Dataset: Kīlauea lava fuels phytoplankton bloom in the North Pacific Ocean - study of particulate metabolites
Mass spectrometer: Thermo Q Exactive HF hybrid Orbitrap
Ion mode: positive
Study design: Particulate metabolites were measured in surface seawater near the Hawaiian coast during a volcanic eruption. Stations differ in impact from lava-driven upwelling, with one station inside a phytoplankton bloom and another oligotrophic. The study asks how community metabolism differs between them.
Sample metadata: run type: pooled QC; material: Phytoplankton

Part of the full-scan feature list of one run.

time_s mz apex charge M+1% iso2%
214 120.0238 8.3e5 - - -
225 199.9880 1.2e6 - - -
231 199.9879 1.2e6 - - -
234 199.9880 1.3e6 - - -
244 199.9879 1.2e6 - - -
253 199.9880 1.3e6 1 7 -
255 383.1532 1.6e6 1 14 3
259 199.9880 1.2e6 - - -
259 144.9821 3.3e7 1 4 46
259 121.9664 1.3e6 - - -
261 199.9879 1.2e6 - - -
264 199.9879 1.2e6 - - -
267 199.9879 1.2e6 - - -
269 199.9879 1.3e6 - - -
297 181.1020 4.0e6 1 11 2
297 134.0904 9.7e5 1 9 6
304 95.0496 9.1e5 - - -
313 199.9879 1.2e6 - - -
338 118.0654 5.1e6 - - -
338 95.0496 9.9e5 - - -
342 199.9879 1.2e6 - - -
347 143.0396 2.1e6 - - -
364 111.0206 1.1e6 - - -
365 154.9902 5.0e6 - - -
380 199.9879 1.1e6 - - -
387 199.9879 1.0e6 - - -
390 200.1465 1.4e6 - - -
390 199.9879 9.9e5 - - -
395 199.9880 9.5e5 - - -
404 199.9879 9.7e5 - - -
414 199.9879 9.9e5 - - -
423 123.0405 9.1e5 - - -
446 118.0654 6.1e6 1 8 -
446 188.0617 2.7e6 2 20 -
447 97.9918 4.0e6 - - -
449 246.2428 2.5e6 - - -
449 199.9879 9.1e5 - - -
457 194.1176 1.4e6 - - -
459 145.0352 2.7e6 - - -
478 226.1801 2.0e6 1 13 -
478 244.1908 1.7e6 1 12 -
486 199.9879 8.3e5 - - -
498 182.1360 1.3e6 - - -
508 102.0342 2.3e7 - - -
508 228.1958 2.0e6 1 14 -
508 102.5359 2.1e6 - - -
517 311.1853 9.0e5 1 19 -
531 118.0654 3.0e6 - - -
532 139.0179 1.1e7 - - -
533 274.2740 1.1e6 1 16 -
543 180.0444 2.6e6 - - -
544 274.2738 6.2e7 1 17 1
544 173.0302 1.4e6 - - -
545 111.0394 5.0e6 1 1 -
545 208.0394 3.1e6 1 8 -
545 230.2478 2.5e6 1 14 -
555 290.2689 1.3e6 1 17 -
562 272.2584 9.3e5 1 17 -
575 415.2116 8.6e5 1 26 -
603 110.0203 8.3e6 - - -
605 122.5473 1.5e7 - - -
609 302.3053 2.7e6 1 18 2
615 277.1799 1.4e6 1 17 -
648 123.0489 1.7e6 - - -
658 313.1433 2.6e6 1 20 2
658 149.0233 1.4e6 1 8 -
666 196.0168 9.7e5 - - -
697 198.0106 2.2e6 - - -
703 270.2791 1.4e6 1 15 1
715 425.2874 1.2e6 1 24 3
722 94.0456 1.4e6 - - -
722 164.0669 9.5e5 - - -
737 271.2744 8.4e5 1 16 -
760 213.9829 1.0e6 - - -
786 338.3417 9.7e5 1 22 -
854 118.0654 4.0e6 - - -
866 537.5356 1.9e6 1 37 7
887 565.5668 1.4e6 1 40 7
894 663.4538 1.3e6 1 46 12
1062 171.1491 8.3e5 1 9 -
